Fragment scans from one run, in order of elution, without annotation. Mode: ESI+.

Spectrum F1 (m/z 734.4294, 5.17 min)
strong (>30%): 734.4274
medium (5-30%): 466.2152 224.2005 483.2303 425.1580 435.2371 347.1245
weak (<5%): 285.1389 731.4442 351.2171 397.2446 438.2090

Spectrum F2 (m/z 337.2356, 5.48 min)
strong (>30%): 337.2360
medium (5-30%): 335.2206

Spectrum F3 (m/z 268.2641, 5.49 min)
strong (>30%): 268.2632
medium (5-30%): 135.0801 107.0854 119.0843 95.0817 98.9761 160.0450 154.9983 109.0983 169.0500 140.9821 211.2058

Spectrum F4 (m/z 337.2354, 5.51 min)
strong (>30%): 337.2353
medium (5-30%): 335.2190

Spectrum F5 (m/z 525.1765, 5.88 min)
strong (>30%): 525.1769
medium (5-30%): 305.1011 263.1591 262.1491
weak (<5%): 157.0817 522.3147 523.3280 233.0778 387.0793 523.1637 181.1214 403.1838 168.1383 119.0860 161.0958 149.0620 135.0762 219.1384 247.1336 409.1264

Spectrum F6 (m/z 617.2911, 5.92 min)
strong (>30%): 617.2913
medium (5-30%): 540.0080 558.0214 477.9930
weak (<5%): 455.9905 393.9689 337.1058 413.9792 475.9956 415.9721 331.9560 614.7847 457.9854 353.9623 320.1391 351.9615 614.2811 289.9452 371.9618 269.9382 352.9446 395.9720 309.9521 125.9926 290.9276 248.9800 313.2727 299.1205

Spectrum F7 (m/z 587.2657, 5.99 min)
strong (>30%): 587.2650
medium (5-30%): 320.1395 321.1443
weak (<5%): 313.2759 247.0721 338.1480 181.0876 203.0674 207.1011 266.0609 140.0688 185.0558 314.2782 276.1102 122.0594 347.1568 322.1439 230.0905 261.0915 275.1014 176.0909 279.1357 585.3809 584.3596 179.0680 234.0701 527.2468 158.0800

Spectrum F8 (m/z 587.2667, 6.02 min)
strong (>30%): 587.2657
medium (5-30%): 320.1393 321.1437
weak (<5%): 585.2435 185.0569 229.0827 203.0687 247.0711 207.1028 585.3613 181.0878 322.1494 351.1166 230.0913 584.3575 313.2790 357.1461 153.0541 289.1055 365.1370 401.2342 331.1907 527.2382

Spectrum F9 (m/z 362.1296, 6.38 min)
strong (>30%): 105.0328 163.0754 160.9910
medium (5-30%): 179.0011 243.0987 197.0122 106.0357 164.0788 215.0237
weak (<5%): 161.9940 77.0380 341.0714 323.0642 283.0299 219.0329 180.0058 198.0165 91.0530 301.0394 201.0242 359.0812 237.0449

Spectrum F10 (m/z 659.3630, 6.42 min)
strong (>30%): 365.1386
medium (5-30%): 366.1419
weak (<5%): 317.2121 367.1443 163.0754

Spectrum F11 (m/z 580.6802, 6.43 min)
strong (>30%): 580.6769 578.3683 578.8684 578.6700
medium (5-30%): 579.0082 133.0850 163.0739 89.0597 105.0340 365.1359 121.0644 451.2377 503.1434 165.0903
weak (<5%): 177.1100 407.2067 122.0649 131.0709 539.2925 197.0160 577.3190 525.3018

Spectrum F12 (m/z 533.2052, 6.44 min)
strong (>30%): 163.0755 503.1418 105.0327 362.1288 399.1143 381.1038 504.1456
medium (5-30%): 301.1099 521.1519 160.9903 164.0782 179.0011 382.1082 283.0310 301.0410 106.0360 363.1323 400.1143 197.0127 319.0498 522.1547
weak (<5%): 531.3649 277.0739 240.0911 505.1449 215.0226 99.0794 261.0786

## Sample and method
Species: Homo sapiens
Instrument: maXis
Material: rectal swab
Clinical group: pregnant
Treatment: before probiotic supplement
Method: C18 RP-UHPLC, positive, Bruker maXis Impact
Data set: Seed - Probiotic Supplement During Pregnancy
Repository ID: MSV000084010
